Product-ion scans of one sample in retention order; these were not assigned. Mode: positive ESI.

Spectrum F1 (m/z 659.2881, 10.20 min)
       m/z  Rel. Int.
=====================
   659.285        100
   657.472         18
   657.418         23
   656.486          9
   656.402          7
   655.487          8
   357.200          7
   339.190          8
   213.128          5
   126.021          6

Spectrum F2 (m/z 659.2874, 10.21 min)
       m/z  Rel. Int.
=====================
   659.285        100
   657.505          5
   657.409         23
   657.316         13
   656.477         13
   486.357          4
   357.199          9
   339.193          5
   337.275          5
   140.069          9

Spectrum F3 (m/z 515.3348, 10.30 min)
       m/z  Rel. Int.
=====================
   515.338        100
   513.355         17
   513.297          7
   462.283          7
   369.283          5
   337.253          4
   332.110          4
   309.259          5
   299.676          5
   219.083          6

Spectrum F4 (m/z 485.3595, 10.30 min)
       m/z  Rel. Int.
=====================
   485.359        100
   483.371         26
   483.306         13
   482.765          7
   482.347          7
   464.280          8
   370.915          6
   276.250          6
   204.088          7
    86.098          8

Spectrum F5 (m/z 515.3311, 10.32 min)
       m/z  Rel. Int.
=====================
   515.336        100
   513.354         22
   513.315          8
   513.286          9
   463.267          7
   462.268         13
   344.185          8
   305.272          6
   234.082          6
   126.019          6

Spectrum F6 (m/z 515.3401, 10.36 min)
       m/z  Rel. Int.
=====================
   515.335        100
   513.362         37
   513.297         15
   513.189         11
   482.279          8
   480.273          8
   234.095         13
   232.149         10
   212.068          8
   155.104         12

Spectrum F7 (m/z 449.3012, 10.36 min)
       m/z  Rel. Int.
=====================
   447.331         14
   379.287         12
   206.087         10
   183.043        100
   155.010         45
   145.030         10
   143.015         11
   127.016         17
   126.057         11
    86.096         10

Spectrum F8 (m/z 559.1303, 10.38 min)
       m/z  Rel. Int.
=====================
   559.132        100
   557.380         11
   551.375          5
   543.391          4
   499.869          4
   357.069          4
   315.238          4
   287.008          6
   225.043          6
   137.071          4

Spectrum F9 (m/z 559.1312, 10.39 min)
       m/z  Rel. Int.
=====================
   559.131        100
   557.387          9
   556.412          3
   556.362          5
   431.050          3
   357.070          3
   227.044          4
   225.061          3
   223.065          2
   207.033          2

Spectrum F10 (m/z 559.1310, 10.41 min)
       m/z  Rel. Int.
=====================
   559.132        100
   557.452          6
   557.387          6
   556.404          5
   374.099          2
   373.096          6
   372.096          3
   357.072          3
   287.002          3
   225.056          5

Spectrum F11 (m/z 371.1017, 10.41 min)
       m/z  Rel. Int.
=====================
   357.084         20
   355.074        100
   303.025         23
   299.061         13
   292.305         11
   285.016         38
   284.974         12
   268.966         15
   268.300         11
   132.103         13

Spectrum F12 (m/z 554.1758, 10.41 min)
       m/z  Rel. Int.
=====================
   551.353         15
   373.104         40
   372.103         52
   371.101        100
   356.070         21
   355.072         48
   299.061         24
   285.009         26
   225.042         55
   223.064         66

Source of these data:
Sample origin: Mus musculus
Acquired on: maXis
Study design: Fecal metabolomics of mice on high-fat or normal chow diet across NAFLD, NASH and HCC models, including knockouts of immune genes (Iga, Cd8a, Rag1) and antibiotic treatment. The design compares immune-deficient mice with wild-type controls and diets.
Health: NASH, obesity, HCC,CD8KO, ABX
Genotype: Cd8a knockout
Strain: C57Bl/6
Time: 11 months
Treatment: high-fat diet
Method: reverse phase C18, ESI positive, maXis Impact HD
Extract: ethanol-water (9:1)
Material: feces
Antibiotics: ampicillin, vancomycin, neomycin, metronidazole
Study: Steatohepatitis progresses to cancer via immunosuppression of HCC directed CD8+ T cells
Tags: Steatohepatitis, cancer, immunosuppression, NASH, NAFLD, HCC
